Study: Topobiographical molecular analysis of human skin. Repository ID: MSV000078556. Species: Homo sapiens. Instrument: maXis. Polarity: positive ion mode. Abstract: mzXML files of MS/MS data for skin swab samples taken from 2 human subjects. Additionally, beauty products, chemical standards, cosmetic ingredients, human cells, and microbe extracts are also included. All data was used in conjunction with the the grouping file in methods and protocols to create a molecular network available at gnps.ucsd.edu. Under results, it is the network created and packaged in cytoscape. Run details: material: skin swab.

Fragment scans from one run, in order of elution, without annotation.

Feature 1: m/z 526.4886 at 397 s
# dominant [over 20%]
509.2232 327.0861 133.0380 177.0486 510.2249
# intermediate [5 to 20%]
315.1763 511.2292 221.0603 243.0652 271.1652

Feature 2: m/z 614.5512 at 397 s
# dominant [over 20%]
597.0331 598.0376 414.9589 132.9910
# intermediate [5 to 20%]
176.9861 220.9792 271.0684 315.0655 264.9746 599.0349

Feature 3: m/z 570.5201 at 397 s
# dominant [over 20%]
553.0385 554.0405 370.9641
# intermediate [5 to 20%]
132.9922 271.0682 315.0656 220.9814 555.0432 176.9855 371.9686

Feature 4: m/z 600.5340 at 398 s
# dominant [over 20%]
583.0267 584.0313 220.9830 132.9906 176.9873 414.9607 598.0397 597.0348
# intermediate [5 to 20%]
364.8745 352.9594

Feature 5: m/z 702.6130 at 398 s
# dominant [over 20%]
685.0243 604.9931 686.0245 364.8760 132.9914 605.9934 502.9476
# intermediate [5 to 20%]
176.9849 220.9796 700.8464

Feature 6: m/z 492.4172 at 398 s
# dominant [over 20%]
483.5066 484.0081 485.9807 392.4689 486.4855 484.5096
# intermediate [5 to 20%]
176.9884 394.9436 392.9728 486.9895

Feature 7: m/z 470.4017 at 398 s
# dominant [over 20%]
461.5098 463.9848 462.0091 468.0555 451.0432 361.9646 464.4859
# intermediate [5 to 20%]
132.9910 372.9514 462.5140

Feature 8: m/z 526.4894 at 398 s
# dominant [over 20%]
509.0439 326.9695 510.0459
# intermediate [5 to 20%]
132.9912 176.9870 315.0661 220.9825 327.9723 271.0712 511.0508

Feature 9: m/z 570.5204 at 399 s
# dominant [over 20%]
553.0386 554.0418 370.9632
# intermediate [5 to 20%]
176.9857 132.9917 220.9824 315.0644 371.9676 271.0705 555.0406

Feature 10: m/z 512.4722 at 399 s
# dominant [over 20%]
495.0381 496.0406 132.9914
# intermediate [5 to 20%]
326.9681 257.0656 176.9862 264.9742 405.9594 301.0589 327.9727

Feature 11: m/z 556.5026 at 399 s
# dominant [over 20%]
539.0287 132.9911 176.9857 549.4938 183.0784 370.9632 458.4628 553.0353 220.9835 554.0435

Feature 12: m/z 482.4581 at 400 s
# dominant [over 20%]
465.2131 283.0745 466.2167
# intermediate [5 to 20%]
133.0382 177.0500 284.0771 221.0583 467.2211 271.1680
# minor [up to 5%]
239.0641

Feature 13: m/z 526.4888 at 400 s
# dominant [over 20%]
509.2231 327.0859 510.2284
# intermediate [5 to 20%]
133.0387 177.0484 328.0895 221.0598 315.1760 271.1657 511.2294

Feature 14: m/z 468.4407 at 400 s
# dominant [over 20%]
451.2037 283.0752 221.0587 133.0380 177.0500 452.2031 362.0929
# intermediate [5 to 20%]
257.1552 301.1654 461.6728

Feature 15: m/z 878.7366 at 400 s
# dominant [over 20%]
861.3083 133.0371 781.2548 862.3052 795.2639 232.9860 221.0651 782.2551 353.0870 679.1667

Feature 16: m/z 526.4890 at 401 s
# dominant [over 20%]
509.4048 327.2019 510.4084 133.0854
# intermediate [5 to 20%]
177.1120 221.1373 328.2037 315.2889 511.4140 183.2115

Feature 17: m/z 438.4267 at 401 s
# dominant [over 20%]
239.1488 421.3516 422.3576 133.0854
# intermediate [5 to 20%]
240.1525 177.1110 221.1380 423.3581 134.0883 315.2911

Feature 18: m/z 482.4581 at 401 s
# dominant [over 20%]
465.3783 283.1748 466.3817
# intermediate [5 to 20%]
133.0864 177.1123 284.1782 221.1387 467.3811
# minor [up to 5%]
271.2628 315.2910

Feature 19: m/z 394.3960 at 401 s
# dominant [over 20%]
377.3252 195.1227 378.3292 133.0849
# intermediate [5 to 20%]
177.1115 196.1274 315.2902 127.1481
# minor [up to 5%]
183.2089 151.0954

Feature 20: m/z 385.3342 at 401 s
# dominant [over 20%]
133.0854 177.1145 163.0270 146.0934 277.0999 149.0569 296.0974 199.1283 259.1320 362.2299

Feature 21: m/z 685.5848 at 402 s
# dominant [over 20%]
133.0861 177.1125 503.3060 221.1372 315.2896 271.2628 309.1899 183.2105 265.1639 117.0895

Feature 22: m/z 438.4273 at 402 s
# dominant [over 20%]
421.3518 239.1486 133.0852 422.3554
# intermediate [5 to 20%]
177.1103 240.1514 221.1384 183.2125 423.3556
# minor [up to 5%]
195.1175

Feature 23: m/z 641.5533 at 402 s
# dominant [over 20%]
133.0855 325.1978 337.1061 459.2802 177.1123 221.1381 315.2888 265.1624 271.2630 183.2089

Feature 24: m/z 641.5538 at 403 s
# dominant [over 20%]
325.0829 336.9840 459.1161 133.0384 177.0488 221.0597 315.1782 309.0782 265.0687 326.0879

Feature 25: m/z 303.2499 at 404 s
# dominant [over 20%]
145.0344
# intermediate [5 to 20%]
201.0748 146.0372 285.1932 219.0802 147.0414 155.0086 233.0505 242.0360 193.0402

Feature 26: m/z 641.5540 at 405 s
# dominant [over 20%]
459.1160 133.0379 177.0492 325.0809 336.9851 271.1637 265.0661 315.1767 460.1160 221.0598

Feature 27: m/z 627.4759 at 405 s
# dominant [over 20%]
325.0819 326.0852
# intermediate [5 to 20%]
336.9870 616.2087 249.0286 235.0363 147.0715 159.0660 161.0754 251.8977

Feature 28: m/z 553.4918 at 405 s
# dominant [over 20%]
133.0853 371.2267 177.1111 221.1374 372.2332
# intermediate [5 to 20%]
271.2618 283.1746 183.2098 327.2004 315.2890

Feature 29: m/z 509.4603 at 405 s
# dominant [over 20%]
327.2006 133.0856 177.1115
# intermediate [5 to 20%]
328.2041 315.2891 221.1364 183.2108 283.1749 239.1489 134.0887

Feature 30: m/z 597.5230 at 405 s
# dominant [over 20%]
415.2519 133.0859 177.1111 221.1387 183.2095 271.2611
# intermediate [5 to 20%]
315.2908 265.1631 416.2597 327.2039

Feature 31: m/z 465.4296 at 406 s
# dominant [over 20%]
283.1747 133.0848 177.1111
# intermediate [5 to 20%]
284.1778 195.1193 239.1488 271.2635 183.2114 127.1488
# minor [up to 5%]
285.1808

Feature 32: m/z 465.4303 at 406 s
# dominant [over 20%]
283.1753 133.0859 177.1122
# intermediate [5 to 20%]
284.1767 239.1476 195.1218 134.0898 127.1477 183.2099 271.2634

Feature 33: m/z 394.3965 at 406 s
# dominant [over 20%]
195.1228 377.3266 133.0844
# intermediate [5 to 20%]
378.3279 177.1120 196.1254
# minor [up to 5%]
151.0957 127.1477 197.1263

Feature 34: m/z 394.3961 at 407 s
# dominant [over 20%]
195.1232 377.3256
# intermediate [5 to 20%]
133.0856 378.3292 177.1117 196.1255
# minor [up to 5%]
151.0953 379.3279

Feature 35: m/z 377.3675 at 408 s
# dominant [over 20%]
195.1230 133.0859 177.1128
# intermediate [5 to 20%]
196.1260 151.0966 127.1490 183.2099
# minor [up to 5%]
197.1232 125.1375 107.0696

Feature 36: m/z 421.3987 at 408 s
# dominant [over 20%]
239.1488 133.0854
# intermediate [5 to 20%]
240.1516 177.1129 195.1228 151.0969 183.2090 221.1383
# minor [up to 5%]
134.0889 271.2627

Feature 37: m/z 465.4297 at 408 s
# dominant [over 20%]
283.1756 133.0856 177.1127
# intermediate [5 to 20%]
239.1469 221.1355 284.1786 183.2093 134.0880 315.2860 195.1213

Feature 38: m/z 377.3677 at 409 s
# dominant [over 20%]
195.1229 133.0850
# intermediate [5 to 20%]
177.1133 151.0973 196.1253 141.1616 183.2103
# minor [up to 5%]
178.1192 107.0695 197.1315

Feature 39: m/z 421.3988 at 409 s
# dominant [over 20%]
239.1482 133.0857 240.1508
# intermediate [5 to 20%]
177.1115 195.1216 271.2667 221.1416 377.3221 183.2111
# minor [up to 5%]
227.2343

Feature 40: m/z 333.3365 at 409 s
# dominant [over 20%]
151.0955 149.0589 105.0328
# intermediate [5 to 20%]
133.0847 150.0646 106.0352 161.1325 107.0716 211.0685 109.0557

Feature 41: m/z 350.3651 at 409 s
# dominant [over 20%]
151.0960 333.2989
# intermediate [5 to 20%]
152.0998 133.0849
# minor [up to 5%]
334.3033 134.0899 107.0702 183.2108 113.1383 141.1621

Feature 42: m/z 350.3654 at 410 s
# dominant [over 20%]
151.0963 333.2997
# intermediate [5 to 20%]
133.0852 152.0990 183.2104 127.1466 334.2962
# minor [up to 5%]
107.0691 211.0339 141.1621

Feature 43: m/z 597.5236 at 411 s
# dominant [over 20%]
133.0854 177.1109 415.2518 221.1396 315.2894 183.2093 271.2623
# intermediate [5 to 20%]
161.1162 117.0891 327.2053

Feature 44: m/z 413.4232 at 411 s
# dominant [over 20%]
395.3659 117.0688 159.1150 396.3711 133.1038 411.3605 121.0998 185.1290 123.1144 151.1440

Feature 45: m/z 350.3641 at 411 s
# dominant [over 20%]
151.0962 333.3027
# intermediate [5 to 20%]
133.0856 334.3028 152.0988 183.2088 135.0955 121.0167
# minor [up to 5%]
113.1335 275.1701

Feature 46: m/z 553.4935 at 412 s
# dominant [over 20%]
133.0854 371.2276 177.1114 315.2881 183.2088 221.1378
# intermediate [5 to 20%]
265.1644 372.2299 271.2656 327.2005

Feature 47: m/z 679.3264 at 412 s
# dominant [over 20%]
365.1352 337.1042
# intermediate [5 to 20%]
366.1398 677.4752
# minor [up to 5%]
367.1442 623.4538 338.1100 581.8896 154.0892 495.9659

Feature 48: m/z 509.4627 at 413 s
# dominant [over 20%]
327.2015 133.0852 177.1127
# intermediate [5 to 20%]
283.1747 183.2105 239.1504 315.2883 328.2061 221.1404 485.8148

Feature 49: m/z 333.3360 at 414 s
# dominant [over 20%]
149.0595 151.0957 105.0327
# intermediate [5 to 20%]
331.2248 143.1073 150.0622
# minor [up to 5%]
230.1556 133.0880 117.0882 181.1194

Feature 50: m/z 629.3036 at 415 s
# dominant [over 20%]
105.0322 365.1341 457.3248 164.0760 261.1123 105.0711 285.1064 337.1054 338.1086 214.1328

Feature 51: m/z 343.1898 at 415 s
# dominant [over 20%]
163.0753 105.0337
# intermediate [5 to 20%]
106.0392 164.0782 240.2261 278.8832
# minor [up to 5%]
279.1123 340.7284 163.0335 169.1210

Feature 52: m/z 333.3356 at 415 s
# dominant [over 20%]
149.0596 151.0964 105.0329
# intermediate [5 to 20%]
133.0872 150.0612 152.1113 183.2096 148.9402 307.6760 107.0696

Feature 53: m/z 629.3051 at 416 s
# dominant [over 20%]
261.1070 163.0733 125.0945 593.4325 358.7228 613.4318 243.1198 624.8693 160.9962 366.1414

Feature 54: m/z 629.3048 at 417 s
# dominant [over 20%]
105.0341 261.1115 164.0771 163.0733 409.1342 428.3582 107.0861 177.1132 429.3670 337.1043

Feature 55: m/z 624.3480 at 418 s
# dominant [over 20%]
163.0748 105.0334 221.1177 369.1314
# intermediate [5 to 20%]
337.1043 164.0789 621.4423 427.1730
# minor [up to 5%]
416.0670 622.4430

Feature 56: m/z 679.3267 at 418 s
# dominant [over 20%]
365.1351 337.1046 366.1394
# intermediate [5 to 20%]
338.1070
# minor [up to 5%]
367.1393 349.2517 353.2275 373.6937 534.8261 563.3828

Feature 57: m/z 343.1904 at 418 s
# dominant [over 20%]
163.0750 105.0335
# intermediate [5 to 20%]
164.0782 341.2245 106.0387 232.9146 122.0271 286.1581 195.1725 273.2574

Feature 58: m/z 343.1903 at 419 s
# dominant [over 20%]
163.0752 105.0325 164.0765
# intermediate [5 to 20%]
106.0352
# minor [up to 5%]
227.1372 238.1535 105.0679 107.0840 149.1296 217.0226

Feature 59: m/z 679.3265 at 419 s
# dominant [over 20%]
365.1359 337.1036
# intermediate [5 to 20%]
366.1375 338.1076 367.1430 676.4699
# minor [up to 5%]
133.0867 163.0715 645.4259 675.9688

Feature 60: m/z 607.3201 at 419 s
# dominant [over 20%]
163.0755 105.0333 164.0764
# intermediate [5 to 20%]
221.1166 427.1753 365.1306 443.3512 563.3307 438.3044 171.0995

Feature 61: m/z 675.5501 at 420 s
# dominant [over 20%]
365.1355 337.1038
# intermediate [5 to 20%]
366.1367 133.0849 338.1076
# minor [up to 5%]
163.0771 343.1492 289.1663 673.5199 658.4844

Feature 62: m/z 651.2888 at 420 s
# dominant [over 20%]
337.1037 338.1083
# intermediate [5 to 20%]
644.9446 645.4558 355.2783 295.6915 546.8414
# minor [up to 5%]
133.0863 349.7722 339.1076

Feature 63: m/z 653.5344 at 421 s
# dominant [over 20%]
337.1047 338.1077
# intermediate [5 to 20%]
365.1334 339.1159
# minor [up to 5%]
651.3864 133.0855 645.9611 644.9461 645.4604 117.0905

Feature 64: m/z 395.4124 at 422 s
# dominant [over 20%]
195.1225 377.3247 133.0858 145.1003 378.3303
# intermediate [5 to 20%]
177.1107 159.1170 255.2096 196.1238 241.1943

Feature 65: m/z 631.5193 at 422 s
# dominant [over 20%]
629.2357 261.1099
# intermediate [5 to 20%]
409.1259 507.1996 410.1234 623.4376 262.1135 508.2043 622.9383
# minor [up to 5%]
287.0889

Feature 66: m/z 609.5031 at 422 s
# dominant [over 20%]
395.3668 163.0754 600.9206 601.4250 396.3753 133.0838 601.9307 177.1131 411.3594 221.1173

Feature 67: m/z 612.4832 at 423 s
# dominant [over 20%]
609.4372 609.9397 395.3663 610.4373 133.0857 600.9235 396.3688 601.4266 610.9401 177.1117

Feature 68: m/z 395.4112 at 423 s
# dominant [over 20%]
195.1224 377.3277 145.1001 159.1146 105.0706 289.2880 133.0857 275.2738 131.0846 378.3297

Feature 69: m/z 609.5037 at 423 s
# dominant [over 20%]
395.3677 163.0750 600.9216 369.1355 601.9232 133.0857 221.1168 105.0302 365.1430 607.3596

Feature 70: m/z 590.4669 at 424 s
# dominant [over 20%]
587.9253 587.4244 588.4282 579.4101 578.9100
# intermediate [5 to 20%]
337.1049 581.8959 581.3857 579.9005 133.0846

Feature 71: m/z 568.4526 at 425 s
# dominant [over 20%]
565.9114 565.4117 566.4141 559.3765 556.8964 557.8987 557.3967
# intermediate [5 to 20%]
566.9144 133.0860 559.8843

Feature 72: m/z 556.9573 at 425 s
# dominant [over 20%]
285.2782 554.2274 548.3841 281.2488 295.6921 555.3732 537.3611 374.2665 491.3938 254.1346

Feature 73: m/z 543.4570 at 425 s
# dominant [over 20%]
534.8839 535.3879 537.3618 535.8865
# intermediate [5 to 20%]
133.0851 537.8630 337.1035 437.2707 333.1831 177.1103

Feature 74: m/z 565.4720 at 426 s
# dominant [over 20%]
556.8929 557.4001 133.0872 161.1124 327.7689 559.8720 557.9024 563.3873 285.2810 207.1270

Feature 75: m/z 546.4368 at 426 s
# dominant [over 20%]
543.8978 543.3972 544.4005 534.8829 535.3837 537.3596
# intermediate [5 to 20%]
537.8612 133.0851 177.1090 535.8867

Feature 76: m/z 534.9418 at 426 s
# dominant [over 20%]
437.2701 232.1264 330.3065 428.2553 133.0840 377.2130 285.2754 532.3720 533.3665 254.1512

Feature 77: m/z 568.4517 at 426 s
# dominant [over 20%]
565.4110 565.9124 566.4122 557.3945 133.0835 566.3677 566.9172 568.4554
# intermediate [5 to 20%]
527.8418 221.1409

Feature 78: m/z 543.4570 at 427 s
# dominant [over 20%]
534.8860 535.3845 133.0858 227.1284 537.3625 535.8856 538.3588 377.2132 333.1899 226.1227

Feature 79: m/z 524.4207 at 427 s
# dominant [over 20%]
521.8864 521.3860 512.8733 513.3744 515.8510 515.3469 522.3877 513.8752
# intermediate [5 to 20%]
516.3481 133.0846

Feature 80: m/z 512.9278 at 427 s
# dominant [over 20%]
221.1391 295.6886 511.3567 406.7517 133.0840 232.1290 406.2429 510.2991 504.3535 501.3072

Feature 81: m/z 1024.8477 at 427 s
# dominant [over 20%]
697.4410 189.1152 599.3663 129.0729 251.0717 337.0973 377.3116 499.3459 860.3863 127.1107

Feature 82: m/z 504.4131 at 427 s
# dominant [over 20%]
502.3495 501.8494 493.3360 493.8379 502.8510
# intermediate [5 to 20%]
333.1803 494.3416 395.2248 199.1283 501.3177

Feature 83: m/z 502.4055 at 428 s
# dominant [over 20%]
493.3370 491.3606 499.3738 490.8596 499.8730 493.8373 491.8612 133.0848 500.3729 494.3364

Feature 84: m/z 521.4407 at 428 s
# dominant [over 20%]
512.8699 515.3490 513.3759 513.8668
# intermediate [5 to 20%]
515.8506 516.8763 241.8128 183.1372 188.0941 296.1967

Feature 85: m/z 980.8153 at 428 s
# dominant [over 20%]
964.6960 392.2164 963.6829 743.3925 225.1253 466.8815 978.4430 210.1397 221.1250 743.3221

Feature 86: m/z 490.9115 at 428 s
# dominant [over 20%]
133.0843 395.2236 392.7521 102.0693 482.3434 177.1093 230.1558 188.1013 441.2610 482.8509

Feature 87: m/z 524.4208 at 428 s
# dominant [over 20%]
512.8683 521.8857 521.3864 522.3741 513.8706 515.3526 513.3711 522.8853 522.3076 509.3925

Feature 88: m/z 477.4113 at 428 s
# dominant [over 20%]
468.8455 471.3225 469.3450 471.8235
# intermediate [5 to 20%]
469.8485 177.1109 243.1542 362.2180 370.7336 133.0858

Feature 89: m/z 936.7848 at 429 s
# dominant [over 20%]
919.6540 920.6644 133.0853 933.6194 622.8046 821.8715 113.1338 123.0441 137.0812 134.0832

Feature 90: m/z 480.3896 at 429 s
# dominant [over 20%]
471.3219 469.3470 468.8438 471.8228 477.8575 477.3574 478.3594
# intermediate [5 to 20%]
472.3268 470.3484 285.2816

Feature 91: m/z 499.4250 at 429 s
# dominant [over 20%]
490.8578 491.3591 493.3313 491.8606 482.3755 483.4104 361.7310 497.3134 493.8359 497.3495

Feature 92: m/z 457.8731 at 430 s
# dominant [over 20%]
449.3100 446.8341 447.3331 449.8122 447.8354 455.8480
# intermediate [5 to 20%]
450.3195 455.3470 456.3501 340.2076

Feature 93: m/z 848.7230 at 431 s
# dominant [over 20%]
831.6038 133.0859 832.6094 221.1362 285.2770
# intermediate [5 to 20%]
177.1105 265.1666 329.3039 833.6141 353.2122

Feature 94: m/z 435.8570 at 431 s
# dominant [over 20%]
427.2957 427.7982 425.3207 424.8188 329.1870
# intermediate [5 to 20%]
428.2949 434.3347 318.1961 133.0848 426.3145

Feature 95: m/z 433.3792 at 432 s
# dominant [over 20%]
424.8176 427.2960 427.7961 425.3217 329.1884 210.1133 318.1975 333.1938 425.8192
# intermediate [5 to 20%]
326.7086

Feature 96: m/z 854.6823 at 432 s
# dominant [over 20%]
850.6364 851.6472 834.6026 264.8831 714.2812
# intermediate [5 to 20%]
833.6084 193.0896 852.6376 285.1303 294.9289

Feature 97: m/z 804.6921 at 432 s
# dominant [over 20%]
787.5773 788.5810 133.0855 285.2788 177.1126 329.3043
# intermediate [5 to 20%]
221.1382 789.5801 265.1661 309.1908

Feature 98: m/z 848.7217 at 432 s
# dominant [over 20%]
831.6148 832.6044 221.1426 265.1603 298.2532 97.1009 366.1378 151.1125 183.9964 292.1931

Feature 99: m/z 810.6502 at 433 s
# dominant [over 20%]
806.6123 807.6093 808.6181 365.1351 227.1253 338.1063 317.1748
# intermediate [5 to 20%]
810.6622 123.0814 167.1334

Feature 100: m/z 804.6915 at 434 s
# dominant [over 20%]
787.5778 788.5849 285.2849 801.5003 133.0863 506.3004 365.1416 770.5389
# intermediate [5 to 20%]
548.3270 591.3632

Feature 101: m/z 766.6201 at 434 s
# dominant [over 20%]
762.5807 763.5837 449.3012 483.3417
# intermediate [5 to 20%]
745.5682 764.5880 559.3599 627.3917 746.5606 762.7950

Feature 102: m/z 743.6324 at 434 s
# dominant [over 20%]
177.1099 133.0863 329.3020 285.2794 221.1396 309.1891 353.2174 523.4191 117.0917 373.3328

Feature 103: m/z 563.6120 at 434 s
# dominant [over 20%]
282.2790 283.2822
# intermediate [5 to 20%]
265.2492 247.2400 165.1678 284.2920 228.9116 125.1346 561.3383 128.1011

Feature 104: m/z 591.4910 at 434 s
# dominant [over 20%]
411.3622 412.3647
# intermediate [5 to 20%]
429.3710 430.3768
# minor [up to 5%]
413.3704 107.0479

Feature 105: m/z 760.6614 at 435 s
# dominant [over 20%]
743.5519 744.5538 133.0872
# intermediate [5 to 20%]
329.3062 265.1710 177.1141 221.1334 197.2240 353.2147 547.3260

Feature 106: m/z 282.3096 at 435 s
# dominant [over 20%]
247.2422 265.2508 135.1162 111.1167 114.0908 163.1465 181.1568 153.1676 184.1722 128.1078

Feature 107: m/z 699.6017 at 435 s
# dominant [over 20%]
133.0850 285.2783 177.1099 221.1378 329.3050 265.1599 330.3046 163.0773 105.0331 503.3041

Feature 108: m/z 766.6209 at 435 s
# dominant [over 20%]
451.3156 762.5718 195.1002 217.0783 621.9109 469.2426 261.0461 243.1532 283.1492 435.3251

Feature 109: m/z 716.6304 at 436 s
# dominant [over 20%]
699.5262 700.5288 133.0861 701.5267
# intermediate [5 to 20%]
285.2806 177.1108 265.1643 353.2156 309.1928 329.3026

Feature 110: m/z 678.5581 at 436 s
# dominant [over 20%]
365.1357 337.1049 366.1401
# intermediate [5 to 20%]
338.1078 675.5321
# minor [up to 5%]
658.4914 367.1486 674.5303 676.5403 106.0393

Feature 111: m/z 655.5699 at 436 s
# dominant [over 20%]
133.0864 329.3038 337.1029 338.1082 285.2752 221.1378 177.1111 309.1870 459.2817 265.1624

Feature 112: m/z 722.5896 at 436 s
# dominant [over 20%]
719.5646 381.1084 211.1263 193.1003 413.3663 702.6009 718.5534 114.1360 173.1576 720.6407

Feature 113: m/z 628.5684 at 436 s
# dominant [over 20%]
611.4725 612.4766
# intermediate [5 to 20%]
285.2775 415.2540 177.1109 221.1378 329.3051 133.0869 283.1704 626.4701

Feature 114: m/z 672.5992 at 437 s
# dominant [over 20%]
655.4989 656.5023
# intermediate [5 to 20%]
133.0850 177.1113 221.1398 285.2786 657.5073 329.3035 459.2796 265.1622

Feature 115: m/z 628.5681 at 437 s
# dominant [over 20%]
611.4724 612.4787
# intermediate [5 to 20%]
133.0849 329.3052 415.2517 285.2778 177.1135 221.1375 613.4779 309.1896

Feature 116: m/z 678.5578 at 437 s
# dominant [over 20%]
365.1358 337.1048
# intermediate [5 to 20%]
366.1395 338.1074
# minor [up to 5%]
367.1439 339.1091 675.5319 674.5202 177.1157

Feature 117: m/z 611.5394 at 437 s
# dominant [over 20%]
133.0851 177.1077 415.2534 285.2804 329.3047 371.2279 523.4141 221.1378 241.2478 222.1371

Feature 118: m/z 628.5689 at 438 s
# dominant [over 20%]
611.4719 612.4773
# intermediate [5 to 20%]
177.1116 133.0865 329.3033 285.2780 415.2533 221.1378 613.4734 265.1640
